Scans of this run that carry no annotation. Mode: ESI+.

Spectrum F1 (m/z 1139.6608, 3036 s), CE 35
BEGIN PEAKS
[1010.535, 4]
[1081.516, 100]
[1082.449, 3]
[1121.587, 40]
END PEAKS

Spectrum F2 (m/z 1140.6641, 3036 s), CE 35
BEGIN PEAKS
[1011.596, 4]
[1081.561, 49]
[1082.587, 100]
[1121.640, 19]
[1122.621, 42]
END PEAKS

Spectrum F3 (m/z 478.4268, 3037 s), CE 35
BEGIN PEAKS
[195.073, 9]
[210.883, 24]
[223.061, 8]
[236.143, 12]
[251.010, 23]
[265.262, 21]
[270.102, 21]
[303.354, 8]
[308.236, 9]
[309.221, 9]
[313.118, 15]
[316.229, 12]
[334.383, 10]
[337.114, 9]
[338.885, 18]
[353.358, 9]
[379.220, 20]
[397.213, 9]
[407.354, 13]
[415.276, 29]
[416.388, 13]
[419.325, 35]
[424.385, 17]
[432.481, 25]
[434.316, 15]
[438.006, 44]
[441.213, 9]
[443.057, 11]
[450.365, 36]
[451.262, 18]
[452.305, 18]
[455.817, 22]
[459.302, 100]
[460.668, 59]
[461.501, 15]
[468.926, 37]
END PEAKS

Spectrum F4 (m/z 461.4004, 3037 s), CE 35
BEGIN PEAKS
[165.094, 4]
[177.176, 6]
[178.986, 5]
[186.939, 6]
[191.039, 30]
[193.007, 100]
[203.198, 3]
[207.118, 73]
[209.173, 20]
[225.087, 6]
[233.085, 4]
[263.141, 5]
[333.145, 3]
[339.407, 3]
[351.681, 5]
[353.268, 3]
[369.396, 5]
[371.268, 5]
[391.841, 4]
[397.262, 5]
[401.898, 3]
[415.407, 39]
[416.186, 13]
[425.278, 12]
[429.090, 5]
[430.077, 7]
[438.306, 12]
[442.769, 10]
[443.408, 55]
[444.206, 4]
[452.095, 21]
END PEAKS

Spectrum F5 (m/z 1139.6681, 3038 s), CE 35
BEGIN PEAKS
[1010.496, 3]
[1053.558, 3]
[1081.551, 100]
[1082.551, 5]
[1121.508, 39]
END PEAKS

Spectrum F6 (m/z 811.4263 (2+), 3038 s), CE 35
BEGIN PEAKS
[665.723, 3]
[666.570, 12]
[680.318, 49]
[681.059, 13]
[723.193, 16]
[728.161, 5]
[736.826, 100]
[737.526, 24]
[788.488, 19]
[793.562, 9]
[794.472, 4]
[801.845, 3]
[995.454, 4]
[1065.487, 3]
[1066.484, 8]
[1164.548, 7]
[1165.577, 19]
[1166.579, 4]
[1221.463, 3]
[1222.478, 8]
[1223.442, 4]
END PEAKS

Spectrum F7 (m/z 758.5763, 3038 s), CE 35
BEGIN PEAKS
[250.918, 12]
[281.073, 74]
[292.253, 27]
[323.062, 19]
[339.268, 30]
[421.118, 13]
[431.272, 12]
[446.158, 12]
[460.356, 24]
[470.478, 9]
[478.342, 69]
[494.327, 28]
[496.260, 66]
[500.657, 22]
[502.394, 100]
[503.327, 22]
[504.315, 8]
[505.353, 9]
[517.740, 8]
[527.447, 15]
[553.507, 15]
[575.317, 22]
[576.691, 11]
[581.114, 14]
[617.588, 45]
[629.890, 72]
[635.307, 10]
[642.003, 12]
[678.794, 21]
[686.586, 8]
[691.373, 10]
[702.333, 17]
[708.530, 12]
[736.422, 36]
[739.377, 14]
[740.364, 6]
END PEAKS

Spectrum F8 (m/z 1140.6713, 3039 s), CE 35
BEGIN PEAKS
[1010.513, 4]
[1011.514, 3]
[1081.552, 88]
[1082.580, 100]
[1111.577, 4]
[1121.561, 29]
[1122.559, 41]
END PEAKS

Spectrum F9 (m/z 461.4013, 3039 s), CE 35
BEGIN PEAKS
[177.066, 8]
[191.090, 11]
[193.065, 100]
[207.185, 66]
[209.021, 20]
[224.962, 15]
[230.127, 8]
[234.071, 7]
[245.193, 6]
[306.143, 6]
[312.267, 5]
[330.114, 5]
[332.240, 5]
[349.145, 5]
[351.063, 3]
[370.233, 7]
[399.180, 10]
[401.286, 4]
[415.222, 36]
[415.845, 5]
[425.424, 18]
[432.947, 4]
[435.365, 6]
[443.292, 91]
END PEAKS

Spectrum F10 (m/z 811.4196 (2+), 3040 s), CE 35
BEGIN PEAKS
[666.301, 12]
[680.229, 50]
[680.981, 18]
[722.808, 13]
[723.599, 4]
[728.526, 4]
[736.758, 100]
[737.470, 29]
[788.466, 28]
[793.275, 5]
[794.060, 7]
[801.789, 3]
[994.480, 4]
[995.433, 3]
[1065.501, 5]
[1066.505, 7]
[1164.613, 10]
[1165.574, 17]
[1166.547, 6]
[1222.578, 7]
END PEAKS

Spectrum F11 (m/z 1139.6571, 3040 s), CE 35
BEGIN PEAKS
[1010.522, 4]
[1081.508, 100]
[1121.595, 37]
END PEAKS

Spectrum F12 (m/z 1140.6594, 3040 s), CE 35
BEGIN PEAKS
[1010.546, 4]
[1011.562, 4]
[1081.599, 94]
[1082.587, 100]
[1111.508, 3]
[1121.609, 34]
[1122.568, 39]
END PEAKS

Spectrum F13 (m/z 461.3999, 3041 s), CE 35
BEGIN PEAKS
[143.037, 4]
[148.998, 3]
[159.188, 6]
[183.201, 6]
[191.045, 13]
[193.090, 78]
[207.097, 71]
[209.163, 22]
[245.264, 3]
[247.255, 4]
[308.174, 3]
[311.334, 6]
[337.990, 4]
[343.098, 7]
[375.750, 6]
[380.300, 3]
[382.719, 5]
[392.073, 5]
[400.263, 4]
[401.704, 5]
[415.298, 95]
[425.214, 38]
[430.285, 5]
[438.237, 5]
[438.984, 3]
[443.179, 100]
[445.494, 5]
[447.353, 4]
[452.003, 28]
END PEAKS

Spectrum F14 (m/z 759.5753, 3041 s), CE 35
BEGIN PEAKS
[236.241, 7]
[244.126, 6]
[281.197, 10]
[284.230, 28]
[327.987, 7]
[341.075, 10]
[415.873, 12]
[430.173, 9]
[443.963, 13]
[450.492, 49]
[466.320, 8]
[478.231, 9]
[479.186, 7]
[496.156, 33]
[497.287, 39]
[500.151, 16]
[502.268, 54]
[503.075, 17]
[505.879, 9]
[517.334, 18]
[527.174, 23]
[539.254, 11]
[548.321, 10]
[553.472, 35]
[618.319, 19]
[647.195, 13]
[657.099, 15]
[660.764, 11]
[661.722, 7]
[696.545, 8]
[709.101, 6]
[716.234, 14]
[731.383, 14]
[739.562, 28]
[741.284, 100]
[743.721, 14]
END PEAKS

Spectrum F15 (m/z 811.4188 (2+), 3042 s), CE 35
BEGIN PEAKS
[666.268, 10]
[680.242, 34]
[681.017, 14]
[723.028, 8]
[728.354, 4]
[736.912, 100]
[737.902, 6]
[788.688, 18]
[793.608, 8]
[802.081, 4]
[1065.490, 3]
[1066.458, 7]
[1164.478, 7]
[1165.511, 18]
[1166.589, 3]
[1221.517, 4]
[1222.576, 7]
END PEAKS

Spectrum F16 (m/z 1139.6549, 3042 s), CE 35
BEGIN PEAKS
[1010.510, 4]
[1081.547, 100]
[1121.603, 39]
END PEAKS

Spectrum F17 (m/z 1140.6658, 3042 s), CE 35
BEGIN PEAKS
[1011.532, 5]
[1054.646, 4]
[1081.759, 39]
[1082.613, 100]
[1112.566, 4]
[1121.588, 11]
[1122.532, 48]
END PEAKS

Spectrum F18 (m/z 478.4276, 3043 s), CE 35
BEGIN PEAKS
[183.936, 4]
[226.169, 4]
[276.315, 16]
[281.286, 4]
[292.228, 5]
[309.977, 4]
[316.184, 4]
[321.371, 5]
[323.182, 8]
[337.316, 19]
[338.664, 5]
[350.948, 11]
[398.398, 8]
[412.788, 7]
[414.140, 7]
[419.243, 25]
[421.782, 12]
[433.213, 5]
[437.933, 14]
[440.912, 6]
[443.658, 4]
[446.441, 5]
[447.225, 7]
[450.275, 25]
[451.659, 10]
[455.328, 5]
[459.417, 100]
[460.305, 19]
[461.189, 5]
[469.145, 5]
END PEAKS

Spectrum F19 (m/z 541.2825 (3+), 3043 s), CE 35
BEGIN PEAKS
[491.338, 12]
[509.712, 11]
[525.682, 6]
[680.099, 5]
[736.506, 100]
END PEAKS

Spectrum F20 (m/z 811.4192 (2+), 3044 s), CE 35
BEGIN PEAKS
[666.420, 12]
[680.251, 46]
[680.969, 13]
[722.790, 12]
[723.605, 4]
[736.314, 12]
[736.995, 100]
[737.939, 5]
[788.467, 19]
[793.660, 9]
[794.532, 3]
[802.192, 3]
[995.448, 4]
[1066.420, 7]
[1164.538, 7]
[1165.536, 17]
[1166.597, 5]
[1221.608, 4]
[1222.472, 8]
END PEAKS

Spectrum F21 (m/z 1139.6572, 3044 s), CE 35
BEGIN PEAKS
[1010.495, 4]
[1081.514, 100]
[1111.547, 4]
[1121.593, 39]
END PEAKS

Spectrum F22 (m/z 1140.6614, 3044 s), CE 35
BEGIN PEAKS
[1011.538, 4]
[1081.528, 37]
[1082.564, 100]
[1121.748, 17]
[1122.697, 36]
END PEAKS

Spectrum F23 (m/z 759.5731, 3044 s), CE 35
BEGIN PEAKS
[281.029, 59]
[325.293, 24]
[338.350, 18]
[339.730, 17]
[356.345, 13]
[365.206, 42]
[377.763, 14]
[438.143, 16]
[468.355, 26]
[471.470, 12]
[477.415, 12]
[478.312, 20]
[502.519, 32]
[504.187, 13]
[520.476, 19]
[522.500, 30]
[547.746, 11]
[548.443, 55]
[553.909, 33]
[574.836, 15]
[597.592, 20]
[614.459, 14]
[618.579, 64]
[631.334, 21]
[632.414, 50]
[643.460, 15]
[661.544, 20]
[665.420, 26]
[681.195, 44]
[691.796, 54]
[697.963, 46]
[699.547, 17]
[712.471, 24]
[723.596, 44]
[741.461, 100]
[742.544, 19]
END PEAKS

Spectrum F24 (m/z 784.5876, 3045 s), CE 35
BEGIN PEAKS
[273.982, 6]
[283.280, 100]
[306.831, 8]
[319.246, 10]
[371.367, 21]
[412.950, 15]
[442.306, 6]
[448.173, 6]
[454.265, 10]
[469.463, 6]
[485.431, 6]
[488.263, 6]
[489.422, 12]
[496.984, 7]
[501.324, 30]
[503.248, 8]
[504.397, 14]
[522.514, 15]
[524.263, 23]
[553.604, 20]
[560.078, 16]
[575.757, 8]
[596.856, 7]
[601.664, 8]
[607.333, 10]
[622.394, 6]
[642.895, 12]
[643.496, 8]
[682.876, 9]
[723.701, 6]
[724.922, 15]
[730.554, 6]
[731.884, 11]
[756.478, 9]
[766.103, 32]
[768.378, 8]
END PEAKS

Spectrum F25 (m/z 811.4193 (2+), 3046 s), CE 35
BEGIN PEAKS
[666.188, 11]
[680.297, 43]
[681.033, 8]
[723.134, 13]
[728.422, 4]
[736.919, 100]
[788.560, 20]
[793.662, 10]
[802.051, 4]
[1065.450, 3]
[1066.613, 4]
[1164.514, 4]
[1165.582, 17]
[1166.544, 5]
[1222.527, 7]
END PEAKS

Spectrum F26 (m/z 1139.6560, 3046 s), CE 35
BEGIN PEAKS
[1010.443, 4]
[1081.570, 100]
[1121.594, 38]
END PEAKS

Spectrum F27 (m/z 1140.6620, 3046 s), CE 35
BEGIN PEAKS
[1010.539, 4]
[1011.599, 3]
[1081.570, 100]
[1082.597, 80]
[1111.626, 3]
[1121.593, 36]
[1122.591, 32]
END PEAKS

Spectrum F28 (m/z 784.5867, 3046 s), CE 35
BEGIN PEAKS
[283.354, 100]
[371.083, 6]
[415.135, 5]
[469.281, 6]
[478.360, 8]
[479.565, 9]
[484.251, 8]
[499.492, 5]
[500.440, 7]
[501.269, 5]
[502.323, 25]
[504.073, 19]
[507.111, 6]
[520.401, 18]
[523.353, 9]
[524.464, 8]
[562.692, 5]
[591.371, 7]
[601.171, 4]
[630.592, 13]
[632.242, 12]
[643.634, 25]
[652.846, 5]
[689.195, 7]
[695.256, 10]
[720.237, 5]
[724.267, 6]
[725.658, 9]
[727.040, 5]
[732.692, 9]
[743.350, 5]
[748.390, 6]
[749.845, 10]
[758.890, 7]
[764.751, 11]
[767.001, 5]
END PEAKS

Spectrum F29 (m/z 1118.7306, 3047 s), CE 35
BEGIN PEAKS
[396.329, 67]
[496.658, 74]
[584.479, 93]
[682.153, 100]
[716.457, 63]
[736.466, 66]
[840.770, 28]
[862.546, 71]
[910.952, 47]
[961.899, 67]
[969.994, 58]
[1000.169, 53]
[1072.778, 51]
[1092.700, 21]
END PEAKS

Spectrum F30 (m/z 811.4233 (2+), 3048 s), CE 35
BEGIN PEAKS
[666.189, 13]
[680.236, 52]
[680.967, 14]
[722.804, 13]
[723.592, 4]
[728.287, 8]
[736.729, 100]
[737.466, 31]
[788.508, 29]
[793.310, 7]
[794.035, 6]
[802.161, 5]
[995.390, 4]
[1065.402, 3]
[1066.427, 10]
[1164.666, 10]
[1165.553, 16]
[1166.467, 5]
[1221.491, 3]
[1222.489, 8]
[1223.488, 4]
END PEAKS

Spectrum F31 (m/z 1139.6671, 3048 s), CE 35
BEGIN PEAKS
[1010.484, 4]
[1081.549, 100]
[1082.610, 3]
[1111.631, 3]
[1121.583, 37]
END PEAKS

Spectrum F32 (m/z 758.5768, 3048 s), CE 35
BEGIN PEAKS
[265.268, 14]
[281.223, 45]
[283.287, 18]
[298.968, 11]
[319.267, 12]
[339.201, 39]
[341.281, 9]
[377.092, 10]
[383.039, 10]
[414.809, 16]
[440.490, 13]
[448.057, 8]
[456.373, 19]
[459.378, 19]
[477.242, 18]
[478.733, 10]
[488.847, 13]
[495.683, 58]
[496.486, 76]
[502.383, 100]
[504.654, 20]
[509.135, 28]
[547.401, 34]
[575.554, 14]
[601.617, 8]
[617.505, 41]
[655.698, 13]
[682.480, 10]
[684.305, 10]
[692.958, 17]
[693.974, 31]
[711.921, 25]
[731.501, 12]
[733.728, 22]
[742.461, 14]
[743.671, 14]
END PEAKS

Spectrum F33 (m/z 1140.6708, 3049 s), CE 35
BEGIN PEAKS
[1011.534, 4]
[1081.634, 65]
[1082.601, 100]
[1112.638, 3]
[1121.714, 25]
[1122.627, 36]
END PEAKS

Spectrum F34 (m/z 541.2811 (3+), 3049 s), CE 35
BEGIN PEAKS
[491.353, 14]
[497.783, 5]
[509.786, 9]
[525.719, 4]
[680.055, 5]
[736.558, 100]
END PEAKS

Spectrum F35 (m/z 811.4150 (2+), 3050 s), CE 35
BEGIN PEAKS
[666.215, 12]
[679.780, 9]
[680.507, 46]
[722.935, 16]
[727.869, 4]
[728.604, 4]
[736.408, 20]
[737.028, 100]
[737.878, 5]
[788.311, 17]
[788.963, 7]
[793.589, 11]
[995.469, 4]
[1065.425, 5]
[1066.471, 8]
[1164.670, 10]
[1165.550, 17]
[1166.468, 5]
[1221.457, 3]
[1222.528, 7]
[1223.578, 4]
END PEAKS

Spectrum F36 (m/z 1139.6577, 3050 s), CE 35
BEGIN PEAKS
[1010.596, 4]
[1081.533, 100]
[1111.603, 3]
[1121.560, 35]
END PEAKS

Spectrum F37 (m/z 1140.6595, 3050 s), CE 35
BEGIN PEAKS
[1011.591, 4]
[1054.528, 3]
[1081.755, 44]
[1082.626, 100]
[1121.777, 16]
[1122.624, 41]
END PEAKS

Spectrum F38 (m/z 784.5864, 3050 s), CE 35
BEGIN PEAKS
[283.273, 100]
[345.868, 6]
[354.270, 5]
[367.169, 7]
[371.175, 6]
[392.223, 12]
[405.370, 8]
[407.338, 5]
[455.936, 5]
[469.344, 13]
[485.428, 20]
[502.390, 43]
[504.301, 9]
[522.133, 18]
[523.394, 11]
[524.427, 8]
[525.222, 17]
[534.325, 6]
[554.435, 19]
[571.460, 5]
[577.630, 8]
[583.640, 12]
[591.533, 13]
[621.265, 9]
[629.424, 5]
[643.180, 37]
[643.824, 7]
[671.634, 9]
[673.578, 9]
[702.262, 9]
[714.534, 9]
[728.168, 5]
[732.271, 8]
[738.133, 9]
[755.644, 5]
[766.481, 19]
END PEAKS

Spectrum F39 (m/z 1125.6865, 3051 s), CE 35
BEGIN PEAKS
[845.491, 3]
[995.536, 7]
[996.589, 7]
[1038.649, 3]
[1039.672, 3]
[1066.530, 99]
[1067.580, 100]
[1096.632, 3]
[1106.586, 21]
[1107.633, 26]
END PEAKS

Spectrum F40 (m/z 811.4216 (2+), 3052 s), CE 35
BEGIN PEAKS
[666.202, 9]
[667.002, 6]
[680.341, 49]
[681.441, 4]
[723.051, 12]
[728.250, 5]
[736.960, 100]
[737.994, 6]
[788.492, 19]
[793.714, 9]
[794.490, 3]
[802.163, 4]
[1065.377, 4]
[1066.566, 6]
[1164.512, 5]
[1165.550, 18]
[1166.510, 4]
[1222.474, 8]
END PEAKS

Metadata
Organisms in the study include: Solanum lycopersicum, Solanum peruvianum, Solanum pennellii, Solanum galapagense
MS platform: LTQ-FT (Thermo Fisher Scientific)
Sample: cultivar: LA1589; tissue: fruit; organism: Solanum pimpinellifolium
Data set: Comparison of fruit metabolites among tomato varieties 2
